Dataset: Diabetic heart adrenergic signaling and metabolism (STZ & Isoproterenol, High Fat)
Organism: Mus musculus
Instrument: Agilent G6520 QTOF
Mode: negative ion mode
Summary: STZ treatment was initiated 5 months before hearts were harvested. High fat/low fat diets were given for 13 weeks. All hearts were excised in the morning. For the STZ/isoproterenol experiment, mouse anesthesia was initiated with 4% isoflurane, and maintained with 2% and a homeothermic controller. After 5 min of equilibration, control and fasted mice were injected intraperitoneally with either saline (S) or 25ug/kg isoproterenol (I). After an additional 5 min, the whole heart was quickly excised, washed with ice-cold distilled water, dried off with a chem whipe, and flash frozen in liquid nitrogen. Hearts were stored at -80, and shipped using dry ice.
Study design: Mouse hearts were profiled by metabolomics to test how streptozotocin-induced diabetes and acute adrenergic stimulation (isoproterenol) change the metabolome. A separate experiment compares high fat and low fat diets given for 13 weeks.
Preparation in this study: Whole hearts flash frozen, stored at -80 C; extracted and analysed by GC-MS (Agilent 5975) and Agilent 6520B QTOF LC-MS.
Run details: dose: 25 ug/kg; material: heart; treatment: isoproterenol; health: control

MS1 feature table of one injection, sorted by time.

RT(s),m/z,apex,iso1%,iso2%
499,872.513,1.3e3,-,-
499,886.516,8.8e2,-,-
500,418.986,1.4e3,-,-
500,929.542,1.2e3,50,-
500,639.278,1.1e3,39,-
500,816.996,9.3e2,-,-
500,991.915,8.4e2,-,-
500,810.987,7.9e2,-,-
501,419.978,1.8e3,-,-
501,184.088,1.6e3,-,-
501,422.082,9.1e2,-,-
501,660.138,9.0e2,-,-
501,917.560,8.5e2,-,-
502,536.987,3.4e3,16,33
502,390.153,1.4e3,-,-
502,288.962,1.4e3,-,-
502,959.945,1.3e3,-,-
502,391.271,1.2e3,-,-
502,145.981,9.6e2,-,-
503,940.007,1.2e3,46,38
503,898.526,9.7e2,-,-
503,806.484,9.4e2,-,-
503,934.001,8.6e2,-,-
504,937.974,1.1e3,-,-
504,192.043,1.1e3,-,-
505,1065.024,1.3e3,-,-
506,423.078,3.6e3,21,-
506,525.005,1.1e3,-,-
506,202.098,9.0e2,-,-
507,875.535,9.7e2,-,-
509,204.056,1.5e3,-,-
509,341.072,1.1e3,-,-
509,273.990,8.5e2,-,-
510,787.009,2.1e3,28,48
510,662.000,8.0e2,-,-
514,806.470,8.8e2,-,-
516,375.024,2.3e3,-,-
516,958.206,8.8e2,-,-
516,914.015,7.9e2,-,-
517,1023.990,3.5e3,-,-
517,912.020,1.5e3,-,-
517,1025.017,1.3e3,-,-
517,253.005,8.1e2,-,-
519,1199.088,3.2e3,-,-
520,503.028,3.0e3,-,-
521,502.032,4.1e3,-,-
521,1128.085,1.8e3,-,-
521,1003.071,1.7e3,-,-
521,1190.075,1.1e3,-,-
523,999.893,1.5e3,-,-
523,1138.077,8.9e2,71,-
523,999.585,8.3e2,-,-
524,1001.890,1.5e3,-,-
525,1074.069,1.1e3,-,-
526,376.019,3.3e3,-,-
526,1135.581,2.5e3,88,45
526,228.150,1.9e3,-,-
526,172.089,1.3e3,-,-
526,158.074,1.2e3,-,-
527,252.009,1.4e3,-,-
527,1127.589,9.1e2,-,-
527,1190.587,8.1e2,-,-
528,1045.984,3.7e3,-,-
528,1065.043,9.9e2,-,-
529,1190.085,1.3e3,-,-
529,525.010,1.0e3,-,-
530,1197.587,4.2e3,-,-
530,1063.084,3.4e3,87,-
530,1126.587,2.4e3,-,-
530,1189.591,2.0e3,37,-
530,900.043,1.9e3,-,-
530,1072.574,1.6e3,-,-
530,1074.573,1.0e3,-,-
530,999.574,8.3e2,-,-
531,936.571,9.3e2,-,-
532,628.039,1.9e3,-,-
532,1064.583,1.2e3,-,-
533,1135.081,3.6e3,98,57
533,1074.076,1.2e3,-,-
533,397.002,9.9e2,-,-
534,1198.088,3.1e3,168,-
534,1046.989,1.4e3,-,-
534,121.023,1.2e3,-,-
535,1024.057,1.9e3,-,-
535,1073.075,1.4e3,145,-
535,391.271,8.5e2,-,-
536,648.022,3.7e3,-,-
536,1149.068,1.6e3,67,-
537,1082.580,1.7e3,92,52
537,991.921,8.0e2,-,-
538,1022.060,3.8e3,-,-
538,959.573,2.7e3,-,-
539,1146.573,1.2e3,74,-
539,649.022,8.1e2,-,-
539,764.491,8.0e2,-,-
540,1170.050,2.0e3,39,25
541,1047.010,1.2e3,-,-
541,913.514,8.4e2,-,-
542,190.044,4.2e3,-,-
542,398.000,1.7e3,-,-
542,808.989,1.5e3,-,-
543,1168.051,4.0e3,40,-
543,173.108,1.3e3,-,-
543,180.025,1.2e3,-,-
543,129.034,1.0e3,-,-
543,1112.954,1.0e3,-,-
543,960.571,8.8e2,-,-
544,887.498,1.4e3,45,-
544,525.008,1.3e3,-,-
544,833.506,7.9e2,-,-
545,206.001,2.8e3,-,-
545,265.034,1.5e3,-,-
545,397.005,1.2e3,-,-
545,934.001,8.4e2,-,-
546,1190.034,2.5e3,33,56
546,274.991,9.2e2,-,-
546,912.524,9.0e2,-,-
546,818.997,8.4e2,-,-
547,1087.001,3.8e3,33,46
547,705.966,8.2e2,-,-
548,961.991,3.8e3,26,38
548,176.030,3.5e3,-,-
548,145.980,1.3e3,-,-
548,830.969,1.2e3,-,-
548,274.986,8.3e2,-,-
549,689.987,4.3e3,20,35
549,163.991,4.2e3,-,-
549,983.970,4.1e3,28,26
549,558.968,2.0e3,-,-
549,310.983,1.8e3,-,-
549,273.991,1.5e3,-,-
549,433.958,1.3e3,-,-
549,312.996,9.1e2,-,-
549,807.478,8.2e2,-,-
550,1108.984,2.7e3,23,46
550,237.070,1.6e3,-,-
550,727.943,1.2e3,-,-
550,761.506,1.2e3,-,-
550,457.976,1.1e3,-,-
550,852.952,9.4e2,-,-
550,241.967,9.2e2,-,-
550,143.966,8.1e2,-,-
551,580.948,2.1e3,-,-
551,292.973,2.0e3,-,-
551,1130.966,1.6e3,38,61
551,136.884,1.2e3,-,-
551,1104.562,1.2e3,75,-
551,376.951,1.0e3,-,-
552,769.925,3.0e3,-,-
552,1005.956,2.6e3,26,43
552,421.208,1.6e3,-,-
552,1152.946,1.5e3,-,-
552,771.925,1.3e3,-,-
552,916.917,1.3e3,-,-
552,880.015,1.2e3,-,-
552,158.073,1.2e3,-,-
552,1063.911,1.0e3,-,-
552,1154.941,8.0e2,-,-
553,622.934,3.9e3,17,55
553,477.938,3.0e3,-,-
553,733.023,2.8e3,25,29
553,461.020,2.6e3,-,-
553,468.064,1.9e3,-,-
553,937.976,1.7e3,-,-
553,308.019,1.2e3,-,-
553,535.897,1.1e3,-,-
553,615.053,1.1e3,-,-
553,700.464,1.0e3,-,-
553,229.962,9.8e2,-,-
554,754.076,2.2e3,-,-
554,533.898,1.5e3,-,-
554,774.505,1.2e3,-,-
554,214.132,9.9e2,-,-
554,526.022,9.5e2,-,-
554,918.916,9.3e2,-,-
554,848.936,9.1e2,-,-
554,682.889,8.2e2,-,-
555,790.978,1.7e3,-,-
555,386.903,1.7e3,-,-
555,680.892,1.1e3,-,-
555,901.062,9.4e2,-,-
556,643.987,3.3e3,24,-
556,832.497,1.9e3,-,-
556,703.942,1.1e3,-,-
556,498.004,1.0e3,-,-
556,102.052,9.7e2,-,-
556,912.534,9.3e2,-,-
557,482.075,4.0e3,21,-
557,321.071,3.5e3,-,-
557,386.906,1.8e3,-,-
557,701.942,1.5e3,-,-
557,812.033,1.4e3,-,-
557,806.474,1.4e3,-,-
557,379.027,1.3e3,-,-
557,519.051,1.3e3,-,-
557,777.532,9.1e2,-,-
557,938.962,8.5e2,-,-
557,871.984,8.3e2,-,-
558,371.983,2.4e3,-,-
558,699.451,2.4e3,46,44
